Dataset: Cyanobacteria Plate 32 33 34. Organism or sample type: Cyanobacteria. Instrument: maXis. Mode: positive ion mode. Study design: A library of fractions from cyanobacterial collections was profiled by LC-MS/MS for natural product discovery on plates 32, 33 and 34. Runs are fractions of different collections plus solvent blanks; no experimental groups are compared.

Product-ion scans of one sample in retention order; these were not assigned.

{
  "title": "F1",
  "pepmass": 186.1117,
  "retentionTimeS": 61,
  "peakList": {"123.990": 543, "124.991": 255, "125.988": 308, "134.918": 186, "136.920": 463, "137.927": 345, "138.914": 211, "144.987": 514, "145.987": 359, "146.986": 160, "150.925": 141, "151.906": 174, "151.941": 181, "152.928": 314, "153.958": 687, "154.992": 999, "155.954": 243, "155.991": 568, "156.990": 435, "167.937": 385, "169.931": 364, "170.964": 283}
}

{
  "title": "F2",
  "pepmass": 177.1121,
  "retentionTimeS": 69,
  "peakList": {"97.994": 107, "101.002": 371, "107.000": 319, "108.994": 56, "116.004": 999, "117.001": 88, "117.998": 54, "120.002": 53, "125.009": 254, "126.010": 51, "137.002": 214, "137.997": 69, "139.002": 54, "140.012": 126, "146.005": 448, "147.004": 116, "148.002": 52}
}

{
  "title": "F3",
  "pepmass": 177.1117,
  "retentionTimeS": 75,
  "peakList": {"97.994": 201, "101.003": 314, "106.999": 354, "116.005": 999, "117.004": 246, "117.999": 49, "125.009": 185, "134.953": 79, "137.001": 179, "140.008": 153, "146.007": 290, "147.000": 85}
}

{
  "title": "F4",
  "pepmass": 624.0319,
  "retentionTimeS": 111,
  "peakList": {"206.975": 40, "247.927": 40, "291.943": 54, "329.955": 66, "393.968": 70, "413.969": 83, "455.982": 41, "475.990": 134, "477.985": 190, "540.000": 132, "558.012": 65, "622.029": 999, "624.038": 52}
}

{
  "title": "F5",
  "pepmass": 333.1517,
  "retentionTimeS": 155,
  "peakList": {"134.958": 118, "149.056": 39, "152.961": 55, "256.959": 54, "257.979": 48, "333.151": 999}
}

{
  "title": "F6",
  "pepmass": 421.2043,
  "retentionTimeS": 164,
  "peakList": {"225.109": 84, "339.164": 52, "421.204": 999}
}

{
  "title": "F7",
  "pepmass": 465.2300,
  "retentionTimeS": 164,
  "peakList": {"225.109": 95, "311.155": 81, "419.222": 101, "463.194": 68, "465.230": 999}
}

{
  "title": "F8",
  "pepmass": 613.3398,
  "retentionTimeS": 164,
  "peakList": {"225.078": 108, "327.197": 53, "613.341": 999}
}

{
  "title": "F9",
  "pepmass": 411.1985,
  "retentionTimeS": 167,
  "peakList": {"185.053": 68, "185.111": 143, "247.083": 56, "253.094": 34, "253.113": 76, "305.127": 35, "409.181": 49, "411.195": 999}
}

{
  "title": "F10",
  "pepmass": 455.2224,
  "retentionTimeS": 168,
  "peakList": {"177.092": 51, "185.111": 104, "277.118": 56, "293.131": 89, "305.164": 77, "453.197": 94, "455.221": 999}
}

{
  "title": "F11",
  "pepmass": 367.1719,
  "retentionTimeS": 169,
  "peakList": {"109.062": 32, "125.055": 39, "130.082": 42, "185.114": 128, "261.129": 656, "262.133": 112, "331.191": 47, "335.181": 32, "367.173": 999}
}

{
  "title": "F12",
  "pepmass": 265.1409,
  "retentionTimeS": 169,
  "peakList": {"105.068": 48, "107.084": 39, "131.084": 41, "145.062": 73, "161.093": 61, "175.108": 60, "185.114": 472, "186.116": 182, "193.122": 89, "208.145": 43, "219.138": 54, "229.124": 54, "263.131": 73, "265.140": 999}
}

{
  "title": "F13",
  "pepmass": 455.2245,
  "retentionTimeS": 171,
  "peakList": {"229.081": 37, "305.158": 73, "349.182": 839, "350.187": 175, "351.181": 64, "453.212": 50, "455.224": 999}
}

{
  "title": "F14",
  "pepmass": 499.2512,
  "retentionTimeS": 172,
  "peakList": {"109.100": 67, "159.082": 50, "249.157": 88, "349.184": 94, "393.210": 999, "394.212": 177, "395.210": 103, "497.194": 87, "497.236": 58, "499.250": 971}
}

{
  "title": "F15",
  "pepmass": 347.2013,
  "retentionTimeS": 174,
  "peakList": {"109.098": 213, "135.043": 95, "146.075": 54, "177.089": 56, "181.121": 100, "185.119": 67, "197.095": 63, "207.135": 85, "267.121": 57, "345.199": 95, "347.203": 999}
}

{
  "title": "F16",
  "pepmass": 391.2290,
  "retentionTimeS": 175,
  "peakList": {"97.010": 44, "111.043": 43, "121.062": 75, "149.024": 62, "149.134": 60, "163.108": 92, "169.060": 50, "179.103": 90, "195.097": 42, "210.094": 41, "243.100": 62, "305.157": 77, "311.150": 48, "312.143": 46, "358.216": 102, "373.203": 52, "374.212": 43, "376.227": 100, "389.249": 110, "391.229": 999}
}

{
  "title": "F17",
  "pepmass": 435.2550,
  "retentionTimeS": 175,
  "peakList": {"109.065": 56, "119.083": 33, "153.100": 51, "199.131": 31, "211.071": 47, "239.142": 39, "283.175": 40, "305.156": 39, "395.177": 34, "395.242": 54, "417.239": 28, "433.183": 36, "433.221": 28, "433.266": 44, "435.254": 999}
}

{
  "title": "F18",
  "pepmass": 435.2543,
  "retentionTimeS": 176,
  "peakList": {"123.082": 56, "123.119": 58, "133.100": 71, "149.062": 94, "151.065": 64, "151.113": 55, "189.023": 61, "195.098": 74, "212.110": 57, "221.151": 130, "229.071": 65, "231.134": 60, "263.132": 73, "283.172": 56, "373.077": 85, "417.255": 62, "433.178": 68, "433.228": 80, "435.255": 999}
}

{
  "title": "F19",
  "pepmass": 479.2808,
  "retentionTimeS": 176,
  "peakList": {"151.076": 103, "165.089": 83, "189.084": 100, "205.120": 53, "215.062": 60, "237.110": 73, "263.124": 77, "305.159": 90, "476.235": 53, "477.214": 98, "479.282": 999}
}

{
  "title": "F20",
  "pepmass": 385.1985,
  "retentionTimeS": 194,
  "peakList": {"131.087": 76, "155.086": 53, "165.092": 52, "203.103": 999, "204.106": 187, "207.138": 58, "215.120": 48, "221.112": 61, "383.186": 86, "385.199": 976}
}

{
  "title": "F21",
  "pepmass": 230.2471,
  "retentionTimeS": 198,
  "peakList": {"107.085": 501, "135.046": 262, "135.077": 620, "145.099": 188, "149.060": 250, "151.075": 283, "151.109": 260, "156.085": 191, "159.080": 498, "163.076": 808, "164.080": 203, "173.096": 233, "175.143": 191, "177.087": 260, "212.062": 206, "215.143": 623, "230.246": 999}
}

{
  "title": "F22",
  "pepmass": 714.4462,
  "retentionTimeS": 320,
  "peakList": {"191.151": 90, "714.448": 999}
}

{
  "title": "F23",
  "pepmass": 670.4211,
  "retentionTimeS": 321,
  "peakList": {"165.130": 176, "670.421": 999}
}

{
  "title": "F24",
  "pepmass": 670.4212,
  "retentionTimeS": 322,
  "peakList": {"667.481": 79, "670.423": 999}
}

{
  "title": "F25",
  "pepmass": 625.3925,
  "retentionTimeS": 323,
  "peakList": {"246.919": 73, "289.950": 55, "333.954": 90, "622.025": 419, "623.022": 193, "625.390": 999}
}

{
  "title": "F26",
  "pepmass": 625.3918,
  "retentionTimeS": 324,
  "peakList": {"133.084": 41, "134.090": 40, "191.970": 28, "277.220": 43, "287.941": 22, "331.956": 25, "375.197": 42, "415.970": 22, "455.986": 26, "475.989": 24, "477.993": 36, "539.999": 32, "541.257": 23, "622.029": 203, "622.440": 34, "623.025": 72, "625.391": 999}
}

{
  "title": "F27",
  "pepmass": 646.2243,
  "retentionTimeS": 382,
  "peakList": {"121.099": 82, "343.072": 142, "363.070": 168, "376.061": 79, "421.069": 83, "502.161": 999, "503.168": 142, "504.156": 185, "505.165": 84, "546.151": 181, "548.161": 77, "646.224": 508}
}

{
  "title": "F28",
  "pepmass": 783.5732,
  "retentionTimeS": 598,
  "peakList": {"301.136": 47, "302.143": 42, "393.298": 999, "394.300": 256, "395.310": 67, "413.266": 417, "414.272": 76}
}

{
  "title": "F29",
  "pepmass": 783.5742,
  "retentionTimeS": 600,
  "peakList": {"189.016": 73, "301.139": 138, "393.298": 999, "394.302": 243, "395.295": 47, "413.266": 440, "414.268": 145, "415.269": 61, "781.588": 74}
}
